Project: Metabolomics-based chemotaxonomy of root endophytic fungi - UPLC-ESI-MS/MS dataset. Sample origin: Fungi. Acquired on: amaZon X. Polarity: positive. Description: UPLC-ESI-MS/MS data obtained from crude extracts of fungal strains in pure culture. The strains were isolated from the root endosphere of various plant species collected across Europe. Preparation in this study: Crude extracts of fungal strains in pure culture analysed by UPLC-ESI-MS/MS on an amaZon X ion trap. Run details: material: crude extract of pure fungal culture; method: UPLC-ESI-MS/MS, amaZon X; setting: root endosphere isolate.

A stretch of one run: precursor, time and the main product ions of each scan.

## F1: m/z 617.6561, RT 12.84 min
<pre>
262.022, 45.1
274.147, 38.9
337.027, 44.2
338.209, 26.9
360.877, 32.9
407.068, 25.4
447.147, 27.3
535.153, 41.8
537.089, 41.0
572.960, 41.6
587.450, 100.0
598.957, 40.7
601.269, 55.3
602.253, 38.6
</pre>

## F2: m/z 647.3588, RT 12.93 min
<pre>
290.984, 20.5
328.981, 25.5
347.018, 20.7
347.813, 12.5
384.990, 37.1
386.014, 21.1
441.070, 97.6
442.009, 32.1
463.199, 12.3
565.039, 19.1
591.287, 62.7
592.234, 16.4
613.305, 37.5
645.427, 100.0
</pre>

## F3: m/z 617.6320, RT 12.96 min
<pre>
317.960, 40.7
320.168, 31.5
473.224, 49.3
488.325, 44.0
534.182, 31.0
535.162, 52.2
538.147, 26.8
549.090, 26.8
556.215, 27.7
559.279, 40.3
570.178, 41.0
571.079, 41.7
581.413, 36.9
601.370, 100.0
</pre>

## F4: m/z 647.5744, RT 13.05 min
<pre>
234.903, 20.8
290.953, 13.1
328.973, 14.5
333.027, 9.0
346.957, 19.2
384.982, 43.1
385.991, 11.8
441.054, 100.0
442.083, 25.4
535.206, 11.7
564.266, 7.2
591.291, 49.4
592.310, 23.7
645.381, 12.5
</pre>

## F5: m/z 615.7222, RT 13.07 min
<pre>
301.050, 45.0
301.996, 8.3
319.018, 13.5
319.971, 3.2
335.019, 5.7
337.050, 100.0
338.037, 16.0
386.959, 3.5
443.053, 3.4
459.022, 3.9
532.190, 4.1
558.991, 3.3
597.367, 3.9
598.078, 3.9
</pre>

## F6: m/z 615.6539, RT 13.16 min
<pre>
283.164, 31.5
301.067, 25.9
319.022, 27.2
337.018, 91.5
338.184, 100.0
360.124, 33.9
414.997, 27.6
478.118, 25.6
491.053, 30.3
524.397, 28.6
533.992, 28.8
597.210, 78.4
598.105, 42.6
598.272, 40.5
</pre>

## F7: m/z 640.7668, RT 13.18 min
<pre>
215.022, 13.1
283.096, 100.0
284.195, 17.7
370.931, 10.4
384.955, 12.4
386.990, 10.9
467.991, 12.2
515.210, 14.4
539.224, 16.7
553.189, 18.2
557.157, 26.3
596.554, 10.4
623.339, 20.9
625.303, 10.5
</pre>

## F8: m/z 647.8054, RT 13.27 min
<pre>
272.993, 12.5
329.031, 22.1
346.998, 24.1
385.052, 40.5
386.041, 10.5
396.095, 8.0
441.105, 100.0
442.073, 54.5
565.152, 15.8
579.522, 11.8
591.266, 79.3
592.324, 29.8
629.580, 7.7
631.359, 13.7
</pre>

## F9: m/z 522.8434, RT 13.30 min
<pre>
268.198, 5.0
270.209, 100.0
271.202, 12.3
296.186, 4.9
297.148, 1.1
298.180, 97.8
299.178, 19.2
299.333, 2.2
300.196, 2.1
354.084, 1.2
426.970, 1.6
432.954, 2.3
478.155, 1.2
506.187, 1.6
</pre>

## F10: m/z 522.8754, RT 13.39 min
<pre>
266.116, 4.6
270.181, 83.3
271.208, 5.7
272.254, 4.3
278.985, 3.8
296.188, 5.7
298.223, 100.0
299.044, 4.9
299.325, 14.3
300.240, 6.4
411.209, 4.7
418.118, 3.7
479.178, 6.5
507.249, 6.3
</pre>

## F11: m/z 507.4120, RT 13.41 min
<pre>
182.909, 35.0
194.918, 63.9
196.894, 49.4
198.817, 36.9
212.837, 97.3
213.814, 56.4
214.818, 100.0
250.921, 67.5
271.053, 31.4
324.210, 48.8
339.985, 48.1
351.961, 33.1
376.938, 51.0
446.688, 31.5
</pre>

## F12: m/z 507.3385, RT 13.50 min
<pre>
194.905, 52.6
210.870, 28.3
212.777, 27.6
214.832, 38.6
216.772, 100.0
244.834, 23.9
270.959, 32.1
298.928, 35.1
340.960, 56.7
350.834, 30.2
389.085, 23.4
443.244, 35.3
463.210, 28.2
491.238, 76.2
</pre>

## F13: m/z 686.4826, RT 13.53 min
<pre>
454.803, 72.8
487.086, 56.1
501.414, 58.4
514.975, 65.9
577.990, 45.5
605.615, 56.0
658.459, 52.2
659.438, 100.0
660.463, 51.7
666.563, 47.4
667.367, 42.2
668.267, 54.6
668.539, 44.5
669.231, 50.8
</pre>

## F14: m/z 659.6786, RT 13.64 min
<pre>
287.116, 32.7
316.928, 67.2
377.114, 41.2
489.112, 31.5
549.084, 36.5
569.381, 53.6
577.172, 100.0
599.380, 36.6
605.366, 41.6
621.774, 30.2
641.078, 30.4
641.442, 46.4
643.256, 30.8
643.462, 36.2
</pre>

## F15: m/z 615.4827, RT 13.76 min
<pre>
175.022, 30.5
326.961, 43.6
333.240, 31.4
487.366, 31.7
488.320, 41.9
525.256, 31.5
543.340, 47.2
552.241, 28.8
553.273, 33.0
557.358, 100.0
559.274, 33.8
571.334, 33.7
597.272, 80.1
598.357, 47.5
</pre>

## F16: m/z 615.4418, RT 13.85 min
<pre>
282.116, 38.3
316.960, 45.2
319.063, 38.8
371.116, 46.1
480.994, 75.0
532.260, 59.4
533.147, 49.4
557.432, 69.9
558.271, 55.6
559.241, 83.1
568.116, 100.0
570.332, 58.6
571.380, 45.7
597.276, 66.6
</pre>

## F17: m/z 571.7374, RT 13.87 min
<pre>
261.928, 37.4
317.053, 38.7
371.085, 38.2
395.272, 29.1
405.022, 38.9
483.178, 40.6
491.147, 21.8
513.252, 100.0
514.220, 88.7
528.365, 26.8
553.010, 66.4
553.264, 40.6
554.463, 22.4
555.226, 31.5
</pre>

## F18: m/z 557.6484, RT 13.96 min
<pre>
260.116, 100.0
296.865, 70.5
326.991, 37.6
352.928, 74.5
371.026, 73.3
429.147, 86.1
439.183, 93.6
468.178, 88.0
479.959, 61.4
513.223, 49.3
526.335, 87.5
539.230, 54.4
540.391, 58.9
541.242, 53.7
</pre>

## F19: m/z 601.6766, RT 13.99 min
<pre>
250.803, 73.1
260.898, 51.2
288.959, 41.4
308.084, 47.3
310.022, 43.3
403.147, 53.6
403.803, 45.0
455.209, 45.2
469.941, 100.0
519.208, 67.0
557.235, 48.0
558.117, 45.0
582.303, 45.1
583.345, 40.4
</pre>

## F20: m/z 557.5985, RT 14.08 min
<pre>
214.991, 26.5
239.022, 34.1
281.928, 39.4
304.304, 38.2
331.053, 100.0
402.053, 38.4
475.023, 43.8
485.146, 25.1
497.084, 73.3
499.147, 76.7
511.272, 46.2
513.490, 50.8
539.322, 58.5
540.207, 65.0
</pre>

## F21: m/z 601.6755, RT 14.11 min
<pre>
222.991, 22.8
324.272, 22.5
442.960, 75.2
473.178, 15.4
519.303, 18.9
525.334, 18.4
541.303, 21.0
543.148, 23.9
557.469, 24.3
570.365, 37.9
582.419, 100.0
583.195, 45.5
583.442, 14.2
585.179, 18.9
</pre>

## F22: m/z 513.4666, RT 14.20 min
<pre>
254.897, 46.0
270.960, 45.6
288.897, 56.7
340.022, 27.2
402.960, 35.5
409.029, 39.8
431.303, 76.0
480.991, 35.5
484.228, 100.0
485.116, 31.4
494.964, 77.1
495.230, 64.3
496.129, 68.2
511.147, 35.7
</pre>

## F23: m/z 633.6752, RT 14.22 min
<pre>
226.929, 19.6
227.213, 24.2
402.944, 21.9
491.116, 44.0
501.272, 24.3
534.209, 25.8
551.002, 32.3
551.240, 100.0
552.232, 43.8
553.080, 26.9
553.343, 21.3
559.366, 20.5
561.147, 28.8
575.272, 24.9
</pre>

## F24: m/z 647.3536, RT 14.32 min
<pre>
390.946, 100.0
405.053, 15.0
447.147, 20.1
475.242, 82.9
477.118, 14.3
478.669, 22.5
489.092, 56.1
489.306, 34.8
490.152, 25.7
531.303, 19.5
559.022, 17.1
565.360, 18.7
645.335, 28.2
645.502, 17.2
</pre>

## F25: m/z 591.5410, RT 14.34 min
<pre>
240.990, 26.4
325.022, 35.4
336.144, 18.3
358.963, 77.6
359.119, 22.2
376.928, 21.5
427.803, 23.1
488.960, 69.2
503.147, 30.5
508.522, 38.1
509.172, 100.0
510.866, 24.1
573.278, 25.8
589.366, 32.4
</pre>

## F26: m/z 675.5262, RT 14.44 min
<pre>
255.022, 30.6
336.991, 31.4
349.901, 40.5
350.336, 62.4
446.959, 30.5
458.990, 35.8
517.178, 30.7
541.216, 100.0
542.240, 30.9
584.431, 41.3
593.293, 40.8
646.367, 37.6
657.466, 82.8
659.397, 35.9
</pre>

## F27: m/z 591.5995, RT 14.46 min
<pre>
254.959, 69.6
278.021, 47.8
321.183, 32.4
375.210, 30.7
430.803, 44.0
438.084, 34.4
447.052, 32.9
449.116, 50.2
451.117, 35.9
509.085, 42.6
511.042, 86.8
533.272, 100.0
545.215, 52.4
567.647, 76.4
</pre>

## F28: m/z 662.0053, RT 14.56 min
<pre>
405.005, 52.3
405.965, 7.2
467.209, 2.1
489.186, 100.0
490.170, 24.9
491.048, 4.0
495.168, 28.4
530.147, 4.0
540.214, 1.9
543.214, 1.6
551.171, 49.5
551.654, 2.1
579.232, 5.0
607.259, 34.0
</pre>

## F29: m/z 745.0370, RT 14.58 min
<pre>
396.022, 3.2
607.340, 12.0
608.190, 5.6
627.804, 2.8
663.382, 100.0
664.380, 52.6
664.960, 3.5
665.338, 13.5
665.486, 2.5
675.270, 11.2
675.418, 2.2
676.314, 4.1
723.429, 2.6
739.242, 2.9
</pre>

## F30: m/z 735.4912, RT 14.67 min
<pre>
534.238, 8.4
559.334, 9.5
601.303, 10.8
635.210, 4.5
636.265, 10.5
653.401, 11.3
653.599, 3.8
653.932, 10.0
654.257, 100.0
654.872, 6.8
655.351, 30.9
656.328, 3.9
657.217, 8.1
711.678, 9.4
</pre>
